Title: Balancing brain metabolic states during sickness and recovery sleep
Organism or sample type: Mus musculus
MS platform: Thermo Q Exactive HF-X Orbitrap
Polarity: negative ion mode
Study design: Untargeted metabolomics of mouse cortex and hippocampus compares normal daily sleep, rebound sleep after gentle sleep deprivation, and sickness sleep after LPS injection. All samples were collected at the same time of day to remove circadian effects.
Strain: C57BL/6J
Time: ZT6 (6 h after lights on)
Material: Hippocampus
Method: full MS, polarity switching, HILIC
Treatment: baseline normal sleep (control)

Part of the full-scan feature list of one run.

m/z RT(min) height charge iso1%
254.015 6.33 4.2e5 - -
289.055 6.33 3.4e5 - -
267.039 6.33 3.0e5 - -
87.009 6.35 8.7e5 - -
105.019 6.35 6.1e5 - -
449.024 6.35 4.7e5 1 19
686.142 6.35 3.2e5 1 23
135.031 6.37 4.3e6 - -
93.034 6.37 3.8e6 - -
255.233 6.37 2.4e6 - -
170.997 6.37 1.5e6 - -
115.040 6.37 1.1e6 - -
154.057 6.37 1.0e6 - -
391.065 6.37 7.7e5 - -
148.044 6.37 6.5e5 1 12
123.021 6.37 5.7e5 - -
342.567 6.37 4.9e5 2 22
350.109 6.37 4.2e5 1 18
84.009 6.40 1.1e6 - -
128.035 6.42 4.4e6 - -
94.990 6.42 3.6e5 - -
389.049 6.42 3.5e5 - -
174.956 6.44 9.0e5 - -
390.134 6.44 4.9e5 1 14
147.030 6.46 1.6e6 - -
152.996 6.48 1.5e6 - -
76.970 6.48 9.0e5 - -
123.902 6.48 3.1e5 - -
93.034 6.52 3.8e6 - -
148.044 6.52 3.2e6 - -
143.108 6.52 3.2e6 - -
219.175 6.52 2.9e6 - -
166.994 6.52 1.2e6 - -
174.957 6.52 1.1e6 - -
95.980 6.52 1.0e6 - -
123.021 6.54 6.0e5 - -
148.052 6.55 4.2e6 - -
134.036 6.55 3.2e6 - -
171.067 6.55 3.2e6 - -
157.052 6.55 3.0e6 - -
163.061 6.55 2.9e6 1 5
136.052 6.55 2.6e6 - -
159.067 6.55 2.6e6 - -
91.030 6.55 2.1e6 - -
118.041 6.55 1.8e6 - -
108.020 6.55 1.8e6 - -
189.078 6.55 1.7e6 - -
130.041 6.55 1.6e6 - -
149.047 6.55 1.5e6 - -
124.052 6.55 1.5e6 - -
134.047 6.55 1.5e6 - -
187.062 6.55 1.3e6 - -
173.083 6.55 1.3e6 - -
123.056 6.55 1.3e6 - -
92.025 6.55 1.2e6 - -
161.047 6.55 1.1e6 - -
173.047 6.55 1.1e6 - -
83.025 6.55 1.1e6 - -
111.020 6.55 9.7e5 - -
125.036 6.55 9.6e5 - -
137.036 6.55 9.3e5 - -
179.057 6.55 9.2e5 - -
110.036 6.55 9.1e5 - -
82.041 6.55 8.5e5 - -
159.031 6.55 8.5e5 - -
121.041 6.55 8.4e5 - -
201.078 6.55 7.1e5 - -
185.083 6.55 6.5e5 - -
184.062 6.55 6.1e5 - -
93.020 6.55 5.3e5 - -
113.036 6.55 5.0e5 - -
112.015 6.55 4.9e5 - -
146.047 6.55 4.3e5 - -
199.062 6.55 4.0e5 - -
143.035 6.55 3.8e5 - -
110.025 6.55 3.7e5 - -
185.046 6.55 3.7e5 - -
111.056 6.55 3.6e5 - -
136.016 6.55 3.3e5 - -
114.020 6.55 3.3e5 - -
188.093 6.55 3.2e5 - -
99.020 6.55 3.1e5 - -
242.104 6.55 3.0e5 - -
155.046 6.55 2.9e5 - -
173.057 6.59 5.3e5 - -
138.020 6.63 3.6e6 - -
73.029 6.63 2.3e6 - -
222.098 6.63 4.9e5 1 10
128.035 6.65 4.4e6 - -
121.029 6.65 4.4e6 - -
135.030 6.65 4.1e6 - -
147.030 6.65 1.5e6 - -
101.061 6.67 4.2e6 - -
143.108 6.67 3.1e6 - -
95.980 6.67 9.5e5 - -
372.971 6.67 9.0e5 - -
258.075 6.67 5.0e5 - -
174.956 6.69 1.2e6 - -
112.988 6.69 3.3e5 - -
165.019 6.70 2.2e6 - -
210.983 6.70 1.1e6 - -
76.970 6.72 8.1e5 - -
123.022 6.72 5.6e5 - -
175.072 6.74 3.7e5 - -
138.020 6.76 3.4e6 - -
87.009 6.76 1.2e6 1 4
489.239 6.76 3.4e5 1 19
115.076 6.78 4.4e6 - -
208.986 6.78 4.2e6 - -
187.097 6.78 2.0e6 1 10
93.045 6.78 6.5e5 - -
112.988 6.80 3.5e5 - -
316.981 6.82 3.9e5 - -
203.083 6.84 2.4e6 1 11
196.065 6.84 2.1e6 - -
181.029 6.84 8.6e5 - -
117.019 6.84 7.3e5 - -
210.932 6.86 9.7e5 - -
76.970 6.86 8.0e5 - -
239.004 6.86 5.6e5 - -
197.808 6.86 4.3e5 - -
195.811 6.86 4.1e5 - -
242.078 6.87 1.7e6 1 9
142.998 6.87 1.1e6 - -
115.076 6.89 4.3e6 - -
101.061 6.89 3.8e6 - -
138.020 6.89 3.2e6 - -
143.108 6.89 2.8e6 - -
147.030 6.89 2.5e6 - -
89.024 6.89 1.6e6 - -
174.957 6.89 1.6e6 - -
278.055 6.89 1.3e6 1 10
209.030 6.89 8.4e5 - -
145.014 6.89 7.7e5 - -
94.990 6.89 3.4e5 - -
196.065 6.91 2.6e6 - -
294.993 6.91 1.4e6 - -
101.024 6.91 8.0e5 - -
99.009 6.91 7.4e5 - -
189.004 6.91 7.3e5 - -
178.054 6.91 5.4e5 - -
132.868 6.91 4.8e5 - -
212.023 6.91 4.4e5 - -
232.925 6.91 4.0e5 - -
96.972 6.91 3.0e5 - -
181.029 6.93 2.1e6 1 4
210.932 6.93 1.6e6 - -
256.059 6.93 1.4e6 1 8
142.998 6.93 1.3e6 1 6
330.919 6.93 9.8e5 1 25
312.908 6.93 7.5e5 1 23
258.921 6.93 7.4e5 - -
94.925 6.93 7.0e5 - -
189.040 6.93 5.2e5 - -
209.934 6.93 3.6e5 1 20
228.009 6.93 3.5e5 - -
108.902 6.93 3.0e5 - -
243.062 6.95 2.5e6 1 10
286.912 6.95 5.7e5 - -
78.959 6.95 4.9e5 - -
72.943 6.95 3.9e5 - -
198.954 6.95 3.4e5 - -
276.931 6.95 3.3e5 - -
208.935 6.97 3.8e6 - -
89.024 6.97 1.8e6 - -
92.928 6.97 1.1e6 - -
215.033 6.97 9.0e5 - -
70.946 6.97 5.5e5 - -
94.990 6.97 3.8e5 - -
211.039 6.97 3.2e5 - -
217.030 6.97 3.0e5 - -
210.983 6.99 1.8e6 - -
171.139 6.99 1.4e6 - -
226.012 6.99 1.1e6 1 9
130.957 6.99 6.3e5 - -
209.989 6.99 3.9e5 1 21
96.962 6.99 3.4e5 - -
317.099 7.01 3.1e6 1 13
138.020 7.01 3.1e6 - -
145.014 7.01 9.6e5 1 6
112.988 7.01 5.1e5 - -
122.085 7.01 5.1e5 - -
115.040 7.02 9.5e5 - -
76.970 7.02 8.2e5 - -
112.986 7.02 7.6e5 - -
107.036 7.02 3.3e5 - -
121.029 7.04 4.4e6 - -
143.108 7.04 3.0e6 - -
158.046 7.04 4.5e5 - -
101.061 7.06 4.0e6 - -
73.029 7.06 1.8e6 - -
115.076 7.08 4.6e6 - -
129.092 7.08 2.4e6 - -
174.957 7.08 1.8e6 - -
252.066 7.08 1.0e6 1 10
96.977 7.08 7.6e5 - -
115.040 7.12 8.4e5 - -
172.958 7.16 1.3e6 - -
151.040 7.16 6.3e5 - -
122.085 7.18 4.4e6 - -
101.061 7.18 4.4e6 - -
121.029 7.18 4.2e6 - -
93.034 7.18 3.9e6 - -
87.045 7.18 3.3e6 - -
143.108 7.18 3.2e6 - -
147.030 7.18 2.9e6 - -
219.175 7.18 2.9e6 - -
129.092 7.18 2.5e6 - -
73.029 7.18 2.0e6 - -
171.139 7.18 1.5e6 - -
111.009 7.18 1.4e6 - -
84.009 7.18 1.2e6 1 5
123.902 7.18 4.2e5 - -
336.898 7.18 4.2e5 1 23
138.020 7.19 3.5e6 - -
87.009 7.19 1.6e6 - -
333.095 7.19 1.0e6 1 11
76.970 7.19 9.1e5 - -
111.020 7.19 5.7e5 - -
89.024 7.21 1.6e6 - -
151.061 7.21 1.5e6 1 4
95.980 7.21 1.0e6 - -
96.977 7.21 6.5e5 - -
135.030 7.23 2.6e6 - -
172.958 7.23 1.1e6 - -
152.996 7.23 7.1e5 - -
115.076 7.25 4.5e6 - -
287.052 7.25 1.4e6 1 8
143.108 7.27 3.1e6 - -
209.030 7.27 9.4e5 - -
94.990 7.27 5.8e5 - -
101.061 7.31 4.3e6 - -
87.045 7.31 3.3e6 - -
129.092 7.31 2.5e6 - -
166.994 7.31 1.1e6 - -
95.980 7.31 1.0e6 - -
156.946 7.31 4.9e5 - -
139.984 7.34 1.8e6 - -
102.056 7.34 7.0e5 - -
121.029 7.36 4.4e6 - -
114.056 7.36 4.0e6 1 5
147.030 7.36 3.5e6 - -
120.070 7.38 3.3e6 - -
111.009 7.38 1.5e6 - -
157.123 7.40 4.3e6 - -
165.019 7.40 2.1e6 - -
89.024 7.40 1.6e6 - -
85.029 7.40 1.0e6 - -
93.001 7.40 6.8e5 - -
76.970 7.42 9.4e5 - -
211.001 7.44 3.0e6 1 4
165.040 7.44 2.2e6 - -
84.009 7.44 1.2e6 - -
94.990 7.44 7.1e5 - -
168.078 7.44 3.6e5 - -
147.030 7.46 3.8e6 - -
166.994 7.48 1.1e6 - -
121.029 7.50 4.2e6 - -
73.029 7.50 2.0e6 - -
111.009 7.50 1.5e6 - -
78.959 7.50 5.2e5 - -
194.906 7.51 2.9e5 - -
84.009 7.53 1.3e6 1 4
115.076 7.55 4.4e6 - -
87.009 7.55 2.7e6 - -
197.022 7.55 1.8e6 1 5
95.980 7.55 9.3e5 - -
167.021 7.57 3.3e6 1 5
87.045 7.57 3.2e6 - -
219.175 7.57 3.0e6 - -
185.012 7.57 9.0e5 - -
156.946 7.57 6.6e5 - -
145.014 7.59 6.8e5 - -
147.030 7.61 4.5e6 - -
143.108 7.61 3.1e6 - -
282.084 7.61 1.9e6 1 10
101.024 7.61 1.4e6 - -
85.029 7.61 1.0e6 - -
87.009 7.63 2.8e6 - -
180.066 7.63 1.9e6 - -
111.009 7.63 1.7e6 - -
173.009 7.63 1.0e6 - -
115.040 7.63 9.2e5 - -
361.007 7.63 4.2e5 1 13
78.959 7.66 4.7e5 - -
132.057 7.66 3.0e5 - -
143.108 7.68 3.2e6 - -
101.061 7.70 4.2e6 - -
222.098 7.70 3.3e6 1 8
96.970 7.70 1.9e6 - -
101.024 7.70 1.7e6 1 4
173.009 7.70 1.2e6 - -
95.980 7.70 9.9e5 - -
145.014 7.70 7.8e5 - -
160.098 7.70 4.8e5 - -
87.045 7.72 3.1e6 - -
73.029 7.72 2.0e6 - -
142.998 7.72 1.1e6 1 7
341.172 7.72 9.7e5 1 17
351.199 7.72 8.9e5 1 8
343.178 7.72 4.7e5 1 19
437.070 7.72 3.1e5 1 17
128.035 7.74 4.5e6 - -
159.077 7.74 1.3e6 1 6
156.946 7.74 6.3e5 - -
191.067 7.74 5.6e5 1 11
391.154 7.76 7.5e5 1 16
189.090 7.76 6.8e5 - -
78.959 7.76 5.8e5 - -
393.161 7.76 4.2e5 - -
401.181 7.78 7.4e5 - -
96.977 7.78 6.0e5 - -
143.108 7.80 2.9e6 - -
95.980 7.80 9.1e5 - -
99.009 7.80 7.6e5 - -
254.015 7.80 5.2e5 - -
93.034 7.82 3.6e6 - -
174.957 7.82 2.5e6 - -
111.009 7.82 2.0e6 - -
85.029 7.82 1.1e6 - -
138.020 7.87 3.5e6 - -
195.051 7.87 2.6e6 1 6
145.014 7.87 8.1e5 - -
99.009 7.89 7.9e5 - -
234.923 7.89 6.1e5 - -
96.970 7.91 2.1e6 - -
157.037 7.91 1.1e6 - -
101.061 7.93 4.1e6 - -
181.072 7.93 3.2e6 - -
165.040 7.93 1.8e6 - -
142.998 7.95 8.3e5 - -
102.056 7.95 7.3e5 - -
363.023 7.97 3.1e5 - -
105.936 7.97 3.1e5 - -
91.022 7.98 4.1e6 - -
181.072 7.98 3.8e6 1 6
174.957 8.00 3.0e6 - -
173.093 8.00 1.2e6 1 7
156.946 8.00 9.4e5 - -
321.050 8.00 3.1e5 - -
130.022 8.02 6.2e5 - -
143.108 8.04 3.0e6 - -
157.123 8.06 4.0e6 - -
175.025 8.06 3.0e6 - -
165.040 8.06 2.5e6 - -
383.047 8.06 1.3e6 - -
401.057 8.06 1.0e6 - -
348.087 8.06 3.6e5 1 15
518.136 8.06 3.1e5 1 34
172.958 8.08 1.5e6 - -
145.014 8.08 8.3e5 1 7
226.996 8.08 8.1e5 - -
116.928 8.08 5.3e5 - -
170.046 8.08 4.3e5 - -
232.925 8.08 3.2e5 - -
101.061 8.10 4.2e6 - -
171.139 8.10 1.4e6 - -
190.036 8.10 7.0e5 - -
617.205 8.10 6.6e5 1 24
320.092 8.10 4.2e5 - -
290.088 8.12 1.3e6 1 12
156.946 8.12 8.7e5 - -
99.009 8.12 8.4e5 - -
500.126 8.12 8.1e5 1 17
78.959 8.12 5.2e5 - -
519.187 8.12 4.0e5 - -
75.009 8.12 3.5e5 - -
176.028 8.14 7.0e5 - -
94.990 8.14 4.6e5 - -
333.050 8.15 3.4e5 - -
111.009 8.19 2.4e6 1 6
209.030 8.19 2.4e6 - -
99.009 8.19 1.0e6 - -
190.036 8.19 8.2e5 1 8
106.041 8.19 3.8e5 - -
102.020 8.19 3.4e5 - -
85.029 8.21 1.1e6 - -
71.014 8.21 5.5e5 - -
94.990 8.21 4.3e5 - -
83.014 8.21 4.0e5 - -
175.005 8.21 3.1e5 - -
157.123 8.23 4.1e6 - -
93.035 8.23 3.6e6 - -
129.092 8.23 2.4e6 - -
171.139 8.23 1.5e6 - -
192.023 8.23 7.1e5 - -
117.019 8.23 7.0e5 - -
383.114 8.23 3.5e5 1 22
121.029 8.25 4.0e6 - -
73.029 8.25 1.9e6 - -
112.988 8.25 8.3e5 - -
87.045 8.27 3.1e6 - -
93.001 8.27 7.5e5 - -
356.976 8.27 4.5e5 - -
148.033 8.27 4.3e5 - -
174.957 8.30 3.4e6 - -
175.006 8.30 2.2e6 - -
365.036 8.30 7.8e5 1 19
386.113 8.30 7.5e5 - -
372.031 8.30 5.7e5 - -
